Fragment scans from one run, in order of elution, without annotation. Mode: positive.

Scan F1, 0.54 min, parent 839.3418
839.3415; 152
453.1677; 1000
425.1370; 436

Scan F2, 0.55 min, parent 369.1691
369.1642; 1000
352.2451; 93
351.2827; 55
351.2245; 21
309.1973; 26
309.1415; 19
308.9889; 32
308.9703; 71
112.8961; 27
105.0715; 82

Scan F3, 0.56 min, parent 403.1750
403.1805; 1000
387.1802; 401
385.1647; 517
283.1179; 757
267.1250; 122
265.1050; 278
249.1077; 120
147.0607; 79
119.0483; 917
91.0531; 82

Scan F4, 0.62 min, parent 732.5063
732.5123; 111
454.1682; 144
453.1683; 92
318.3006; 1000

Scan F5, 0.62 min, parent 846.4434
846.4433; 224
432.2386; 479
415.2115; 1000
281.1381; 73
119.0855; 109

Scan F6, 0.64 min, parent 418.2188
418.2224; 1000
401.3367; 22
401.2164; 135
329.1625; 27
201.1112; 41
136.0836; 27
135.0838; 38
121.0917; 94
120.0886; 307
119.0864; 304

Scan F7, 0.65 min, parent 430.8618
415.2108; 130
413.1916; 47
297.1335; 993
279.1250; 292
151.0752; 46
133.0643; 1000

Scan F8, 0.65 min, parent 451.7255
434.2251; 334
434.2089; 167
433.3358; 1000
416.3183; 436
298.1454; 553
133.0653; 62
73.0662; 183

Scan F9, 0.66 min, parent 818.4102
818.4212; 596
432.2388; 624
415.2120; 1000
404.2099; 142
387.1850; 327
281.1370; 54
119.0854; 82

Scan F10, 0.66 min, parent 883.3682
883.3718; 241
469.1605; 224
453.1670; 1000

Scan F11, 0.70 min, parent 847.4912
433.2432; 511
432.2392; 508
416.2169; 981
415.2125; 1000
281.1390; 79
135.0803; 42
120.0892; 41
119.0862; 144

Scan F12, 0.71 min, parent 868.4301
454.1719; 990
453.1674; 1000

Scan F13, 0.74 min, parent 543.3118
543.3081; 1000
526.3614; 92
490.1374; 47
437.1977; 46
437.1768; 44
328.2062; 110
327.2060; 75
129.1015; 673
101.0600; 51
87.0556; 103

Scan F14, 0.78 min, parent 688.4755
274.2735; 1000

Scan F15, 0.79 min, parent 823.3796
823.3798; 642
455.1696; 99
454.1738; 51
453.1686; 83
437.1934; 1000
409.1737; 175

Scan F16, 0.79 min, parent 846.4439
846.4440; 194
432.2391; 309
415.2117; 1000
281.1378; 62
119.0854; 88

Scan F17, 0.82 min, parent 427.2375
427.2357; 1000
59.0622; 193

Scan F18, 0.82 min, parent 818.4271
801.4171; 187
432.2316; 133
415.2120; 547
404.2703; 55
404.2229; 256
401.2228; 41
387.1939; 1000
331.1295; 102

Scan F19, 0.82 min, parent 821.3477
821.3519; 232
453.1679; 1000
437.1949; 103
407.1807; 81
407.1394; 122

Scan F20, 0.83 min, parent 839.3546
839.3660; 532
455.1705; 54
453.1686; 1000
425.1487; 438

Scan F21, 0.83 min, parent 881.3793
881.3811; 266
467.1820; 1000
453.1664; 222

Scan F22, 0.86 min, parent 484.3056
484.3079; 1000
467.3598; 145
449.2823; 15
283.1825; 13
245.2110; 28
201.1844; 17
133.0863; 14
88.1127; 297

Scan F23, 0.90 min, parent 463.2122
463.2126; 1000
446.2187; 9
446.1196; 11
428.2587; 12
422.1773; 53
381.1126; 27
342.0240; 7
120.0876; 7
119.0859; 8
59.0623; 134

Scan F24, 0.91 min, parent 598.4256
598.4175; 533
437.1945; 46
230.2476; 1000
184.0741; 41

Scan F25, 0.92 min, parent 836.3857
836.3946; 1000
819.5030; 103
453.1644; 105
438.1960; 747
437.1916; 804
432.2418; 81
422.2030; 350
421.2005; 470
415.2047; 159
405.1651; 130

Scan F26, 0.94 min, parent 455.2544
455.2534; 1000
438.3403; 10
59.0623; 183

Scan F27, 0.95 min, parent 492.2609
492.2677; 1000
475.3109; 46
475.2713; 27
475.2270; 24
475.1869; 31
219.2081; 22
195.1226; 24
184.0730; 109
88.1129; 184
59.0625; 33

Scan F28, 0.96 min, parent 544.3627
544.3640; 1000
527.3777; 40
527.2122; 34
527.1878; 151
527.1523; 25
491.0188; 17
471.1294; 133
470.1282; 30
149.0762; 18
88.1123; 160

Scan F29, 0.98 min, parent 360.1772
343.1546; 251
163.0751; 1000
105.0341; 184

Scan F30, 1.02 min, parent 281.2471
281.2475; 292
245.2265; 53
207.0917; 242
205.0851; 61
151.0274; 1000
150.0261; 683
149.0228; 578
133.0621; 112
122.0313; 50
121.0265; 51

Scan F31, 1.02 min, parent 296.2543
296.2556; 332
279.1585; 243
205.0854; 165
149.0231; 1000

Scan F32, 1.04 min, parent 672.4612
655.3088; 307
655.2782; 48
599.2455; 63
531.3795; 45
274.2742; 1000

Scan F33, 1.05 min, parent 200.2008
200.2000; 1000
159.0318; 65
158.9940; 59
140.0017; 128
98.9760; 576
88.0775; 25
54.9888; 32

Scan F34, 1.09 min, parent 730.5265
730.5256; 511
332.3366; 51
275.2827; 47
274.2729; 1000

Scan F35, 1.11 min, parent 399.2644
317.1173; 81
299.1624; 1000
199.0723; 651
143.0116; 45
135.0805; 44
119.0862; 85
101.0964; 90
57.0724; 57

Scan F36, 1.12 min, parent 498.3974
498.4013; 1000
481.3786; 255
399.2519; 25
372.9723; 30
347.2746; 29
289.2404; 27
245.2075; 27
201.1882; 69
102.1264; 35
89.0595; 34

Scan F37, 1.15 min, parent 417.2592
417.2613; 1000
400.2528; 292
400.2172; 73
399.3286; 343
381.3142; 112
335.1204; 112
300.1704; 101
299.1646; 69
175.1115; 53
119.0864; 43

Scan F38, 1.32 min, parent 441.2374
424.3401; 344
423.3633; 413
423.3347; 138
381.1244; 392
348.7266; 687
340.2171; 1000
177.1134; 178
119.0833; 164
103.1330; 136
59.0634; 749

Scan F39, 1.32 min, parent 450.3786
450.3798; 1000
433.3782; 76
433.3522; 314
433.1703; 514
415.3318; 101
299.1204; 63
217.1778; 59
145.1212; 232
73.0661; 153
59.0619; 72

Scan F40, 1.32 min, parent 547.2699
547.2672; 414
530.3779; 899
530.2925; 136
413.1957; 166
404.2393; 202
292.2388; 121
269.2083; 1000
184.0754; 316
133.0647; 109
119.0853; 254

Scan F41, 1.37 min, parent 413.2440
395.1964; 89
333.2728; 109
301.1440; 169
279.1211; 150
232.9167; 68
133.0623; 339
119.0748; 147
88.1098; 105
59.0619; 1000

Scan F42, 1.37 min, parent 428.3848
428.3829; 1000
411.2288; 63
267.1676; 14
120.0867; 18
102.1271; 9
88.1134; 21
59.0629; 200

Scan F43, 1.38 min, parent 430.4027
430.3995; 1000
413.2940; 18
413.2480; 18
412.1765; 37
395.2448; 27
350.3279; 25
133.0632; 63
119.0897; 20
88.1117; 47
59.0628; 235

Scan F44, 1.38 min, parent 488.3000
488.3052; 1000
471.2766; 952
453.3737; 65
415.2099; 662
408.3775; 265
391.3448; 138
281.1386; 122
249.1121; 83
135.0805; 146
119.0843; 390

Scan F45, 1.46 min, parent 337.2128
337.2123; 678
279.0865; 76
59.0628; 1000

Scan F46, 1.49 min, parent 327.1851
327.1844; 248
309.2780; 140
285.1712; 91
268.1600; 74
267.1634; 1000
251.0493; 81
250.9927; 84
174.9887; 114
153.0703; 59
98.9849; 143

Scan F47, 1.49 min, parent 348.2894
348.2868; 1000
331.2933; 58
331.2693; 404
331.0055; 80
313.2861; 48
313.2681; 146
313.1742; 74
307.1565; 65
136.0669; 62
98.9874; 65

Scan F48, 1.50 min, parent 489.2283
489.2254; 1000
472.2747; 947
471.2941; 282
429.0161; 119
416.2127; 731
383.1624; 141
369.1736; 508
119.0837; 242
105.0692; 394
59.0606; 157

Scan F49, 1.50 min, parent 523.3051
523.3019; 1000
521.6959; 37
463.1105; 28
185.0770; 157
184.0730; 515

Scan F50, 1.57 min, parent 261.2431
261.2432; 386
243.1280; 358
205.1297; 188
200.0213; 232
160.0351; 456
158.9957; 331
139.9945; 233
107.0681; 271
99.9781; 244
98.9759; 1000

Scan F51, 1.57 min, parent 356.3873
356.3896; 1000
339.3116; 51
339.2851; 61
339.1577; 61
253.1480; 33
216.2321; 92
189.1261; 49
159.1205; 31
133.0622; 47
88.1141; 32

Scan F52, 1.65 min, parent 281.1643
281.1675; 238
207.0915; 201
206.0899; 107
151.0284; 1000
150.0251; 912
149.0223; 531

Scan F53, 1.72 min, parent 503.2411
420.9669; 312
406.3488; 511
398.8948; 405
382.2752; 793
249.1198; 480
133.0657; 234
119.0845; 1000
119.0549; 221
111.0415; 214
105.0708; 624

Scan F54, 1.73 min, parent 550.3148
550.3221; 932
533.2914; 1000
413.1921; 126
309.1349; 146
297.1340; 51
279.1228; 58
237.1629; 196
184.0740; 60
133.0634; 60
119.0853; 272

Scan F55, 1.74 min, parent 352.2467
335.2936; 194
317.1563; 94
293.1833; 403
279.0963; 59
232.9137; 108
232.1776; 107
223.1485; 105
135.1159; 61
74.0979; 1000
59.0623; 54

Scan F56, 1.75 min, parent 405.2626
405.2592; 1000
388.2241; 337
305.2047; 239
296.6999; 177
239.1467; 159
149.0176; 125
127.1110; 502
109.0993; 286
89.0618; 97
71.0856; 173

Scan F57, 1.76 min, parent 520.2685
503.3240; 262
503.2612; 446
503.2387; 1000
383.1807; 191
383.1460; 76
369.1726; 56
249.1108; 215
119.0826; 197
105.0726; 133
59.0629; 52

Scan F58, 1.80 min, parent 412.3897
412.3878; 1000
395.3726; 29
395.2309; 14
377.3232; 14
371.2462; 23
352.3253; 14
352.2082; 30
293.1825; 78
123.0831; 27
59.0628; 317

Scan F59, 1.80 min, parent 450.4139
450.4173; 1000
433.3316; 35
433.2590; 64
433.2263; 86
433.2004; 27
433.1451; 128
415.3269; 30
244.9915; 37
88.1125; 545
59.0642; 58

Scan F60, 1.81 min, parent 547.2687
547.2680; 1000
530.3632; 91
529.2468; 83
487.2044; 77
467.4212; 166
450.3787; 100
413.1919; 338
279.1222; 209
133.0633; 126
119.0860; 382

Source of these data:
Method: positive mode QTOF
Run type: pooled QC
Title: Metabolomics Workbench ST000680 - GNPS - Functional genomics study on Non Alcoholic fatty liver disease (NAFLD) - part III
